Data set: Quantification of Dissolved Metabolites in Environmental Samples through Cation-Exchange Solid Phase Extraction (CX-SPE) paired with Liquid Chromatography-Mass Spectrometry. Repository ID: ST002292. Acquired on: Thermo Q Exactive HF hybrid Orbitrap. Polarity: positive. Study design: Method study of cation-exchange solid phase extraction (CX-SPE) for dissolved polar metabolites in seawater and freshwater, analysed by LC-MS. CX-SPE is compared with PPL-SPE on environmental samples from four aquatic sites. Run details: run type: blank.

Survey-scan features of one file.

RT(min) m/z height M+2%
14.81 149.060 1.6e4 -
14.81 329.280 1.5e4 -
14.81 137.082 1.5e4 -
14.81 98.985 1.4e4 -
14.81 114.103 1.4e4 -
14.81 115.095 1.3e4 -
14.81 145.097 1.3e4 -
14.81 236.890 1.3e4 -
14.82 296.045 6.3e4 -
14.82 257.091 4.9e4 -
14.82 319.107 4.7e4 -
14.82 742.685 3.6e4 -
14.82 158.986 2.3e4 -
14.82 737.729 2.3e4 -
14.82 713.873 2.0e4 -
14.82 273.146 1.9e4 -
14.82 144.113 1.7e4 -
14.82 103.051 1.6e4 -
14.82 275.277 1.5e4 -
14.82 269.035 1.3e4 -
14.84 158.912 5.9e4 -
14.84 217.076 5.4e4 -
14.84 251.991 3.8e4 -
14.84 487.920 2.9e4 -
14.84 290.072 2.6e4 -
14.84 89.060 1.6e4 -
14.84 181.170 1.6e4 -
14.84 259.928 1.5e4 -
14.84 297.897 1.3e4 -
14.85 194.085 8.9e4 -
14.85 133.028 8.7e4 -
14.85 377.882 8.1e4 -
14.85 223.977 4.6e4 -
14.85 602.913 2.5e4 -
14.85 248.022 2.5e4 -
14.85 504.781 2.4e4 -
14.85 260.001 2.2e4 -
14.85 455.859 2.1e4 -
14.85 384.221 1.6e4 -
14.85 261.942 1.5e4 -
14.85 241.003 1.4e4 -
14.87 502.786 1.3e5 -
14.87 278.862 1.0e5 -
14.87 252.977 7.6e4 -
14.87 497.831 5.8e4 -
14.87 492.876 5.0e4 -
14.87 372.926 5.0e4 -
14.87 612.825 4.7e4 -
14.87 617.780 3.9e4 -
14.87 607.869 3.4e4 -
14.87 292.014 3.3e4 -
14.87 518.760 3.1e4 -
14.87 732.773 2.9e4 -
14.87 727.819 2.7e4 -
14.87 367.971 2.5e4 -
14.87 179.010 2.3e4 -
14.87 722.863 2.1e4 -
14.87 218.974 2.1e4 -
14.87 264.892 1.9e4 -
14.87 216.078 1.6e4 -
14.87 397.973 1.5e4 -
14.87 360.855 1.4e4 -
14.87 402.867 1.3e4 -
14.87 353.207 1.3e4 -
14.87 227.340 1.3e4 -
14.89 240.906 8.2e4 -
14.89 460.814 5.7e4 -
14.89 213.094 3.6e4 -
14.89 312.041 2.0e4 -
14.89 489.949 1.8e4 -
14.89 251.984 1.6e4 -
14.89 355.029 1.5e4 -
14.89 217.107 1.5e4 -
14.89 161.050 1.4e4 -
14.89 480.804 1.4e4 -
14.89 256.263 1.3e4 -
14.90 638.708 1.6e4 -
14.92 340.865 8.2e4 -
14.92 622.735 5.4e4 -
14.92 252.137 5.3e4 -
14.92 644.717 2.4e4 -
14.92 451.993 2.4e4 -
14.92 235.950 2.4e4 -
14.92 168.069 2.3e4 -
14.92 120.081 1.7e4 -
14.92 280.858 1.7e4 -
14.92 209.154 1.6e4 -
14.92 135.102 1.5e4 -
14.92 526.764 1.5e4 -
14.92 400.808 1.4e4 -
14.92 443.305 1.4e4 -
14.92 533.350 1.3e4 -
14.92 108.045 1.3e4 -
14.92 522.816 1.3e4 -
14.93 272.143 1.3e5 -
14.93 473.975 1.1e5 -
14.93 398.811 6.1e4 -
14.93 112.062 4.6e4 -
14.93 303.914 1.9e4 -
14.93 356.022 1.8e4 -
14.93 310.959 1.6e4 -
14.93 700.712 1.6e4 -
14.93 115.050 1.6e4 -
14.93 85.051 1.5e4 -
14.93 97.051 1.5e4 -
14.93 551.952 1.3e4 -
14.93 162.103 1.3e4 -
14.95 264.884 7.9e4 -
14.95 144.934 4.3e4 -
14.95 397.398 1.9e4 -
14.95 137.071 1.4e4 -
14.95 181.170 1.4e4 -
14.95 370.000 1.3e4 -
14.95 257.128 1.3e4 -
14.97 105.045 5.5e4 -
14.97 384.832 5.1e4 -
14.97 228.123 1.9e4 -
14.97 352.259 1.5e4 -
14.97 540.741 1.5e4 -
14.97 624.731 1.5e4 -
14.98 524.768 6.1e4 -
14.98 580.763 2.6e4 -
14.98 546.750 2.5e4 -
14.98 286.866 2.4e4 -
14.98 432.238 1.6e4 -
14.98 106.065 1.4e4 -
14.98 536.165 1.3e4 -
15.00 593.925 5.0e4 -
15.00 426.801 4.7e4 -
15.00 420.793 2.6e4 -
15.00 126.077 2.4e4 -
15.00 448.783 2.1e4 -
15.00 229.199 1.6e4 -
15.00 342.861 1.5e4 -
15.00 158.081 1.5e4 -
15.00 190.108 1.4e4 -
15.01 180.102 1.4e4 -
15.03 495.957 2.4e4 -
15.05 205.947 2.2e4 -
15.05 420.877 2.0e4 -
15.05 615.906 1.6e4 -
15.05 308.847 1.4e4 -
15.05 618.804 1.4e4 -
15.06 180.109 2.5e4 -
15.06 198.124 1.8e4 -
15.06 240.956 1.7e4 -
15.06 134.096 1.3e4 -
15.08 346.844 4.4e4 -
15.08 376.008 4.2e4 -
15.08 220.887 3.5e4 -
15.08 362.847 1.5e4 -
15.10 412.815 2.5e4 -
15.10 113.091 2.0e4 -
15.10 105.074 1.4e4 -
15.11 148.097 1.4e4 -
15.13 239.922 2.0e4 -
15.16 222.879 3.1e4 -
15.16 167.093 1.3e4 -
15.20 166.916 4.1e4 -
15.20 245.078 2.1e4 -
15.20 161.128 1.6e4 -
15.21 105.045 5.7e4 -
15.26 193.095 2.6e4 -
15.26 206.909 1.7e4 -
15.26 137.082 1.6e4 -
15.28 405.199 4.2e4 -
15.28 360.867 2.5e4 -
15.28 498.854 2.0e4 -
15.28 140.118 1.9e4 -
15.28 338.885 1.6e4 -
15.28 189.113 1.5e4 -
15.30 262.872 2.5e4 -
15.30 326.851 1.7e4 -
15.33 384.221 1.4e4 -
15.34 442.859 2.6e4 -
15.34 292.035 1.9e4 -
15.34 542.819 1.6e4 -
15.34 209.154 1.5e4 -
15.36 335.978 1.5e4 -
15.39 213.094 1.9e4 -
15.39 382.849 1.4e4 -
15.41 520.836 1.7e4 -
15.43 328.843 1.5e4 -
15.43 143.118 1.3e4 -
15.44 492.323 1.5e4 -
15.44 164.107 1.3e4 -
15.48 397.990 1.5e4 -
15.49 166.975 4.3e4 -
15.49 191.018 1.3e4 -
15.51 342.900 1.7e4 -
15.51 79.042 1.4e4 -
15.53 164.930 1.4e4 -
15.64 108.081 1.4e4 -
15.64 229.199 1.3e4 -
15.66 189.019 2.6e4 -
15.67 156.991 6.0e4 -
15.67 115.964 2.0e4 -
15.69 105.045 5.7e4 -
15.69 536.165 1.6e4 -
15.77 369.100 1.4e4 -
